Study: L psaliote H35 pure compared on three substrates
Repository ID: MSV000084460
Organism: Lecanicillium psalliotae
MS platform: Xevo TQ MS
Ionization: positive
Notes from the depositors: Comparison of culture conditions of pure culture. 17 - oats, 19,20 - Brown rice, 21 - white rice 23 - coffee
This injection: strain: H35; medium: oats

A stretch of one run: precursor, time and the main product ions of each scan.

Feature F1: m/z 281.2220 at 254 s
[168.101] 38.88, [172.864] 17.39, [200.857] 15.10, [201.043] 27.46, [202.050] 100.00, [209.136] 14.18, [211.114] 13.72, [213.890] 21.27, [223.150] 18.85, [240.071] 15.39, [240.108] 17.19, [241.884] 37.11, [265.155] 30.96, [267.066] 22.20

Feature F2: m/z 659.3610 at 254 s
[206.073] 0.72, [248.092] 0.66, [279.233] 0.63, [317.077] 0.76, [317.093] 0.68, [466.203] 0.66, [498.379] 3.24, [587.714] 0.75, [614.413] 1.26, [621.087] 0.88, [640.267] 0.73, [642.317] 0.66, [644.314] 0.78, [659.361] 100.00

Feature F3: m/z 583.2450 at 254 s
[86.097] 26.50, [120.083] 26.19, [208.133] 29.77, [306.159] 27.35, [309.080] 28.57, [390.105] 32.89, [463.104] 35.57, [481.119] 33.00, [483.132] 32.89, [495.124] 26.75, [542.314] 39.42, [564.355] 27.93, [568.318] 35.98, [583.245] 100.00

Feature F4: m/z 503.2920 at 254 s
[154.087] 83.90, [191.108] 88.81, [239.156] 73.79, [275.202] 85.54, [297.115] 92.94, [302.067] 82.82, [346.125] 100.00, [392.130] 75.76, [413.304] 65.93, [442.118] 67.68, [463.114] 68.59, [485.250] 64.97, [487.310] 84.35, [488.249] 65.03

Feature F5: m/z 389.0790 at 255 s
[293.246] 77.93, [311.057] 37.58, [348.083] 34.67, [349.138] 70.51, [349.154] 100.00, [350.151] 56.48, [351.162] 42.73, [360.135] 32.89, [360.180] 31.00, [362.108] 47.73, [370.292] 67.38, [371.241] 35.49, [373.211] 34.75, [373.243] 29.30

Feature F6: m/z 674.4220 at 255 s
[127.034] 4.05, [175.088] 4.06, [185.099] 66.94, [186.105] 27.59, [187.103] 6.27, [229.091] 6.23, [230.095] 20.25, [612.416] 13.13, [630.429] 100.00, [631.432] 44.48, [632.411] 3.67, [632.438] 7.75, [656.419] 7.14, [674.421] 89.79

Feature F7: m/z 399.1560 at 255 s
[278.248] 16.77, [280.264] 13.06, [295.226] 14.28, [296.258] 24.46, [306.243] 14.54, [320.258] 12.24, [324.253] 33.08, [338.268] 10.71, [342.264] 24.41, [356.279] 9.47, [360.274] 3.58, [366.264] 8.92, [384.275] 100.00, [385.276] 3.78

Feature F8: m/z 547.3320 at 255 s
[86.097] 30.89, [132.100] 13.04, [243.184] 12.33, [275.176] 24.98, [303.170] 28.90, [334.074] 92.21, [388.257] 35.49, [389.260] 12.81, [390.096] 100.00, [391.102] 23.14, [416.254] 30.16, [418.091] 79.79, [419.103] 13.38, [531.321] 20.59

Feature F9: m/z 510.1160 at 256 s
[447.108] 5.55, [449.123] 3.56, [465.118] 20.76, [466.122] 6.59, [475.103] 4.28, [493.114] 100.00, [494.115] 27.29, [495.118] 6.43

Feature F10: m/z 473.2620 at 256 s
[111.082] 13.18, [259.179] 35.11, [300.052] 14.18, [374.124] 16.69, [413.079] 13.59, [413.197] 17.83, [414.158] 21.16, [435.184] 14.93, [439.284] 14.89, [441.070] 15.47, [442.151] 100.00, [443.152] 17.12, [455.275] 52.78, [456.341] 15.94

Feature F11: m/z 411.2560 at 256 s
[109.102] 14.95, [147.117] 16.26, [157.103] 16.03, [251.183] 11.73, [253.194] 79.96, [254.198] 14.32, [271.207] 100.00, [272.206] 13.34, [369.169] 17.44, [370.173] 15.12, [395.272] 13.91, [396.180] 36.94, [396.219] 14.53, [398.194] 23.94

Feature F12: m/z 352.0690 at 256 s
[232.061] 27.43, [236.081] 12.88, [260.056] 39.82, [278.131] 24.29, [288.049] 74.67, [292.082] 10.60, [296.259] 20.24, [306.123] 100.00, [307.124] 22.59, [320.076] 52.65, [321.079] 15.29, [324.131] 68.81, [325.136] 16.59, [334.068] 14.50

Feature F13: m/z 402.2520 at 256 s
[278.248] 20.67, [280.263] 19.09, [295.226] 13.67, [296.258] 29.37, [306.243] 13.87, [320.258] 11.84, [324.254] 35.99, [325.257] 8.25, [338.269] 10.18, [342.263] 23.29, [356.280] 9.84, [366.263] 10.35, [384.275] 100.00, [385.278] 23.78

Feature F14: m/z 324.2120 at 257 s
[168.080] 23.53, [195.053] 12.44, [236.084] 31.95, [266.190] 38.91, [278.128] 23.93, [278.247] 55.13, [280.203] 28.67, [280.263] 60.43, [285.103] 28.69, [306.124] 100.00, [306.241] 57.35, [307.128] 23.67, [308.204] 11.28, [309.073] 13.48

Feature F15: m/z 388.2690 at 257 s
[293.253] 52.44, [310.275] 69.71, [319.207] 38.78, [347.131] 40.05, [348.142] 31.27, [349.119] 30.61, [349.137] 82.63, [349.156] 33.54, [351.164] 33.90, [362.102] 26.07, [364.284] 27.32, [370.295] 100.00, [371.240] 34.83, [371.300] 33.66

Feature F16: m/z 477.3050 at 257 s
[288.193] 16.36, [317.176] 15.63, [349.158] 100.00, [350.166] 14.54, [431.293] 22.24, [437.222] 15.02, [438.154] 29.16, [439.140] 17.82, [440.317] 21.57, [458.156] 16.04, [459.079] 18.35, [459.320] 24.41, [463.090] 14.74, [477.302] 82.03

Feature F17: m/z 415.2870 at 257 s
[121.102] 8.39, [157.101] 12.12, [175.113] 9.25, [222.114] 18.71, [253.195] 93.55, [254.198] 31.59, [271.204] 100.00, [272.209] 23.07, [289.107] 12.52, [301.071] 11.23, [357.089] 8.93, [357.180] 38.01, [385.093] 27.66, [400.203] 11.36

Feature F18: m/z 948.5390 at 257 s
[110.068] 9.01, [134.060] 100.00, [145.102] 13.75, [149.055] 11.19, [205.150] 27.39, [248.092] 9.11, [262.111] 13.20, [467.309] 14.75, [485.319] 11.87, [486.323] 9.06, [592.190] 11.14, [618.383] 11.19, [919.312] 9.08, [948.527] 17.93

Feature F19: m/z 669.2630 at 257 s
[180.063] 25.61, [498.153] 33.30, [514.153] 100.00, [526.141] 27.73, [592.197] 27.98, [619.239] 34.81, [635.212] 42.16, [637.235] 72.85, [637.264] 29.57, [638.237] 63.57, [651.392] 25.56, [653.213] 89.50, [654.213] 80.66, [669.263] 64.60

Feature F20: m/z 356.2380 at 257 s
[241.213] 10.77, [285.082] 7.87, [294.278] 100.00, [295.281] 14.12, [296.263] 10.77, [296.296] 21.28, [305.250] 8.56, [312.289] 47.22, [313.297] 19.27, [317.095] 8.15, [318.058] 8.54, [339.196] 10.53, [340.282] 46.31, [341.286] 14.81

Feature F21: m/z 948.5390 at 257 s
[121.104] 18.49, [134.059] 100.00, [152.068] 42.70, [205.163] 29.13, [252.183] 20.42, [265.137] 21.25, [402.124] 22.22, [485.133] 22.22, [485.317] 19.58, [566.138] 22.22, [617.183] 19.81, [654.397] 20.54, [744.240] 18.62, [779.363] 17.18

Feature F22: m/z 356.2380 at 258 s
[231.181] 9.86, [275.043] 8.93, [294.278] 100.00, [295.284] 20.29, [296.259] 27.03, [312.289] 66.60, [314.099] 10.64, [315.099] 11.98, [338.103] 19.82, [339.058] 10.54, [340.287] 48.56, [341.210] 12.81, [341.285] 16.71, [356.237] 24.24

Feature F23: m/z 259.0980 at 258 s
[126.090] 5.47, [152.070] 14.19, [173.105] 3.71, [199.122] 4.60, [213.139] 31.39, [214.139] 3.82, [219.102] 3.09, [241.133] 100.00, [242.132] 9.23, [242.146] 4.78, [243.030] 4.11, [243.130] 3.28, [244.131] 3.60, [259.097] 5.69

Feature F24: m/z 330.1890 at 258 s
[160.101] 5.44, [200.133] 4.13, [231.187] 36.92, [232.188] 5.89, [259.145] 13.38, [271.216] 100.00, [272.221] 23.51, [292.097] 8.91, [293.084] 7.45, [313.191] 7.06

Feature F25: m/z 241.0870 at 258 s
[159.090] 4.59, [174.115] 15.71, [187.123] 14.37, [213.139] 17.27, [229.170] 100.00, [230.172] 7.01

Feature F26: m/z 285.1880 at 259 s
[159.083] 8.48, [159.114] 14.47, [176.032] 9.19, [177.052] 13.29, [243.102] 12.76, [245.134] 15.56, [246.067] 10.97, [259.146] 12.15, [260.050] 27.76, [267.068] 58.48, [268.063] 11.11, [269.054] 9.60, [269.186] 8.63, [285.184] 100.00

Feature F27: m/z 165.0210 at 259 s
[83.934] 13.37, [124.954] 23.25, [125.953] 16.51, [127.053] 100.00, [140.045] 17.00, [141.069] 16.08, [145.067] 23.94, [152.063] 71.28, [153.068] 52.88, [154.081] 20.61

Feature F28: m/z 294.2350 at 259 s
[201.048] 25.02, [209.130] 31.76, [213.891] 38.24, [229.053] 37.56, [237.161] 35.93, [249.221] 24.93, [251.116] 32.66, [253.195] 26.93, [275.128] 27.64, [275.199] 28.63, [276.121] 40.15, [277.196] 32.54, [278.251] 100.00, [279.113] 74.22

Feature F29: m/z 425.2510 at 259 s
[105.070] 12.05, [213.166] 11.86, [251.113] 11.94, [257.028] 11.44, [267.178] 11.61, [355.226] 15.22, [406.278] 23.00, [407.164] 11.48, [407.299] 39.57, [408.288] 26.46, [409.223] 12.07, [409.279] 28.25, [409.312] 18.85, [425.252] 100.00

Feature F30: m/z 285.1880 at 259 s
[106.089] 16.06, [129.069] 15.72, [177.054] 18.21, [225.164] 26.91, [227.181] 12.86, [245.130] 44.05, [246.136] 11.92, [258.144] 14.66, [267.065] 50.77, [268.977] 21.56, [269.183] 12.74, [270.146] 12.25, [273.163] 14.17, [285.185] 100.00

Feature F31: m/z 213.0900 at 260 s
[156.991] 21.25, [157.102] 31.11, [159.122] 19.21, [170.109] 22.79, [172.080] 19.08, [173.091] 23.42, [175.009] 17.30, [175.066] 18.78, [176.018] 23.81, [187.112] 22.29, [195.060] 36.99, [197.133] 38.28, [199.061] 20.37, [213.092] 100.00

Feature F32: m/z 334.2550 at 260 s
[227.108] 32.01, [242.248] 72.42, [257.117] 100.00, [258.124] 27.81, [259.117] 30.56, [276.965] 38.19, [280.123] 48.26, [286.276] 30.32, [287.126] 57.43, [288.135] 22.84, [289.126] 42.87, [298.132] 32.86, [305.141] 38.79, [310.129] 21.92

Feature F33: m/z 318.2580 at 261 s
[137.115] 15.56, [201.059] 5.63, [235.024] 100.00, [236.029] 12.43, [237.057] 5.67, [238.064] 5.79, [249.124] 10.98, [256.263] 23.58, [257.266] 5.76, [261.169] 6.78, [279.096] 26.17, [288.048] 6.02, [288.122] 6.40, [302.100] 5.45

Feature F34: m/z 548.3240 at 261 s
[204.175] 49.25, [283.170] 56.37, [285.185] 65.84, [287.137] 94.55, [288.129] 47.32, [315.232] 100.00, [394.092] 59.43, [409.317] 43.08, [419.294] 46.86, [435.070] 73.89, [459.282] 89.77, [459.301] 97.23, [460.291] 62.07, [529.348] 49.54

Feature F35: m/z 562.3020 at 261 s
[95.046] 7.04, [248.091] 100.00, [249.102] 6.71, [339.231] 6.10, [373.106] 6.93, [383.028] 6.62, [405.098] 7.68, [432.079] 11.51, [529.282] 7.57, [546.287] 6.70, [546.384] 8.62, [547.345] 17.07, [547.371] 10.11, [562.300] 31.98

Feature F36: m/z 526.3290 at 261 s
[86.097] 31.06, [160.135] 27.06, [208.133] 100.00, [226.145] 51.95, [273.215] 19.17, [293.223] 16.40, [339.228] 39.72, [368.317] 17.94, [371.102] 41.41, [372.099] 26.75, [372.114] 43.87, [398.087] 38.79, [494.180] 20.84, [508.331] 31.48

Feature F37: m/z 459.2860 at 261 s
[111.080] 33.86, [152.057] 62.02, [189.125] 26.36, [207.101] 31.53, [259.100] 29.33, [283.172] 35.31, [303.186] 28.83, [418.168] 36.85, [423.279] 41.84, [423.298] 31.07, [441.297] 100.00, [442.165] 44.77, [442.296] 60.10, [443.281] 29.88

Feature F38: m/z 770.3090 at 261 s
[134.061] 26.07, [135.041] 4.16, [152.070] 9.98, [248.093] 4.60, [250.113] 4.56, [509.188] 12.21, [535.184] 10.96, [605.247] 30.98, [606.249] 9.42, [631.226] 100.00, [632.232] 40.11, [633.234] 7.71, [633.257] 4.12, [755.275] 5.72

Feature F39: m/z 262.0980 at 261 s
[137.060] 18.53, [152.070] 100.00, [182.003] 17.11, [205.107] 16.07, [207.117] 24.19, [219.090] 15.95, [220.096] 47.64, [224.046] 24.95, [234.144] 52.05, [245.137] 15.75, [246.110] 71.35, [247.114] 30.23, [247.149] 22.52, [248.090] 85.86

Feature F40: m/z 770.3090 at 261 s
[86.097] 8.45, [134.060] 32.62, [215.143] 5.49, [494.125] 5.22, [535.165] 8.11, [605.255] 23.00, [606.257] 6.16, [631.230] 100.00, [632.231] 28.56, [633.237] 5.90, [648.276] 5.20, [721.205] 6.23, [723.199] 5.27, [752.284] 5.19

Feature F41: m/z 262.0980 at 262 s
[81.069] 26.29, [152.069] 87.17, [153.075] 30.01, [189.089] 27.90, [198.131] 31.06, [207.119] 26.69, [221.115] 55.39, [221.133] 29.61, [223.116] 27.37, [246.113] 51.40, [247.142] 37.49, [248.091] 100.00, [248.112] 36.39, [262.099] 28.89

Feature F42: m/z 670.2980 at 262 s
[669.293] 100.00, [669.378] 0.53, [669.514] 2.48, [669.641] 1.41, [669.999] 0.97, [670.296] 51.17, [670.516] 0.66

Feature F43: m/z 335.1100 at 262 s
[227.106] 14.65, [238.110] 17.29, [257.118] 71.44, [258.124] 26.17, [259.116] 22.99, [268.122] 62.30, [275.129] 18.58, [280.120] 41.50, [287.129] 34.62, [289.126] 36.01, [296.135] 12.45, [298.131] 100.00, [305.140] 62.01, [310.132] 21.69

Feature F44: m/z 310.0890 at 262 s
[183.122] 7.35, [211.149] 43.65, [225.163] 18.63, [227.105] 10.83, [251.169] 7.18, [251.185] 8.51, [257.117] 27.17, [269.190] 100.00, [277.189] 7.65, [280.119] 12.34, [287.128] 9.85, [293.195] 10.63, [294.244] 7.08, [295.202] 17.63

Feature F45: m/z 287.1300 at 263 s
[131.085] 20.55, [176.033] 19.70, [227.119] 17.61, [231.113] 30.23, [231.128] 20.34, [245.135] 24.36, [246.136] 22.12, [257.007] 100.00, [257.120] 18.18, [259.113] 37.10, [259.147] 31.36, [260.053] 40.23, [270.070] 19.89, [272.153] 40.45

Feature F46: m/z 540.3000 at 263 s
[93.071] 35.15, [184.073] 40.91, [276.148] 37.87, [277.216] 34.00, [350.189] 50.62, [368.151] 48.41, [369.152] 57.00, [498.293] 38.28, [499.305] 61.39, [502.121] 52.45, [522.305] 71.78, [523.250] 50.91, [523.283] 35.33, [524.317] 100.00

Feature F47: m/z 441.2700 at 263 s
[247.146] 25.13, [265.159] 35.56, [283.169] 28.28, [315.235] 29.89, [317.085] 23.75, [331.961] 29.73, [338.103] 30.00, [395.295] 27.46, [405.282] 30.67, [413.118] 24.18, [422.278] 36.65, [423.285] 100.00, [423.327] 29.28, [425.304] 53.15

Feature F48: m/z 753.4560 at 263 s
[134.062] 24.10, [253.197] 87.99, [254.201] 38.48, [271.205] 39.70, [327.230] 24.71, [343.124] 25.73, [677.389] 100.00, [735.354] 64.60, [735.423] 79.64, [735.451] 33.03, [736.292] 22.47, [736.337] 64.84, [736.444] 33.54, [737.435] 29.30

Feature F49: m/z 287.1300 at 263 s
[161.093] 5.85, [177.045] 7.45, [187.121] 5.74, [241.132] 18.53, [245.131] 10.34, [247.153] 10.56, [249.043] 7.23, [257.009] 100.00, [258.010] 21.22, [259.150] 8.34, [268.979] 9.67, [269.191] 5.76, [273.159] 86.06, [274.164] 12.83

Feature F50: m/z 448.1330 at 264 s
[261.161] 43.18, [290.067] 19.41, [307.075] 48.12, [338.109] 18.21, [340.096] 35.02, [340.121] 21.64, [349.215] 23.45, [356.112] 19.02, [357.116] 24.54, [358.129] 41.46, [374.124] 100.00, [375.129] 37.63, [386.160] 17.74, [433.148] 41.71

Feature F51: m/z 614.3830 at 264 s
[70.065] 8.22, [127.038] 10.50, [130.084] 6.63, [187.057] 4.95, [229.073] 8.04, [247.084] 6.71, [303.110] 6.65, [314.122] 6.84, [334.150] 100.00, [335.152] 16.96, [422.087] 7.21, [596.234] 10.47, [597.235] 6.23, [614.386] 43.12

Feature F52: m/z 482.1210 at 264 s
[91.053] 17.52, [118.062] 26.88, [261.158] 26.52, [380.110] 25.58, [390.100] 37.61, [391.091] 43.70, [392.094] 23.85, [408.105] 73.86, [409.110] 21.12, [413.262] 45.62, [436.104] 18.09, [440.096] 33.22, [464.136] 100.00, [465.133] 20.45

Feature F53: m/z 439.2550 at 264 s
[159.081] 17.47, [184.074] 47.46, [238.069] 17.48, [249.167] 25.80, [280.262] 23.43, [281.156] 24.27, [283.167] 19.78, [311.206] 18.68, [323.219] 15.19, [405.282] 25.14, [421.273] 100.00, [422.277] 43.16, [423.288] 74.78, [424.295] 22.06

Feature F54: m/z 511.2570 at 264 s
[236.148] 55.39, [248.093] 34.51, [354.124] 37.62, [355.134] 75.04, [356.118] 31.69, [366.148] 31.52, [370.135] 87.09, [374.121] 21.71, [381.108] 22.72, [411.141] 20.85, [494.353] 22.32, [495.133] 25.39, [495.241] 18.03, [496.360] 100.00

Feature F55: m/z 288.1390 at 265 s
[161.095] 8.29, [163.113] 6.55, [229.014] 5.94, [241.134] 21.21, [243.138] 6.34, [251.044] 10.15, [257.008] 100.00, [257.115] 11.76, [259.118] 18.00, [260.053] 6.12, [272.096] 5.61, [273.159] 64.08, [274.145] 5.50, [274.165] 11.91

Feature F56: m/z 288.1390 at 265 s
[232.063] 9.93, [235.122] 10.44, [249.042] 12.90, [250.054] 11.25, [251.046] 23.51, [251.185] 9.74, [257.004] 38.48, [257.118] 30.39, [259.116] 100.00, [260.056] 24.16, [260.115] 15.40, [269.187] 11.45, [273.119] 9.48, [273.158] 35.75

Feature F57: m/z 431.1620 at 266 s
[253.197] 20.91, [271.208] 29.14, [278.137] 17.37, [287.199] 15.43, [338.115] 100.00, [351.152] 14.56, [352.168] 30.79, [389.145] 12.87, [391.184] 15.63, [412.169] 17.61, [413.313] 15.17, [414.189] 20.73, [414.261] 19.48, [429.179] 96.28

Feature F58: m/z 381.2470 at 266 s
[314.200] 34.72, [321.265] 28.20, [335.194] 25.64, [335.223] 40.95, [339.168] 56.99, [340.167] 30.30, [341.114] 24.41, [342.101] 26.72, [343.039] 28.39, [344.130] 100.00, [344.156] 26.67, [362.302] 33.14, [362.317] 30.85, [365.216] 29.19

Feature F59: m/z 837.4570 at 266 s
[413.221] 19.95, [527.255] 23.81, [605.248] 70.33, [606.253] 26.63, [631.207] 25.82, [631.236] 77.54, [632.231] 34.81, [706.341] 71.00, [707.339] 25.08, [708.348] 100.00, [709.345] 16.82, [770.274] 15.91, [784.313] 58.93, [785.302] 43.92

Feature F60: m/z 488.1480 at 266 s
[344.124] 5.59, [345.121] 5.15, [431.321] 5.62, [447.306] 100.00, [448.313] 31.49, [449.312] 7.79, [456.095] 5.78, [469.265] 5.97, [470.194] 5.16, [470.348] 7.82, [471.277] 10.67, [472.245] 7.13, [473.270] 5.18, [473.307] 6.16
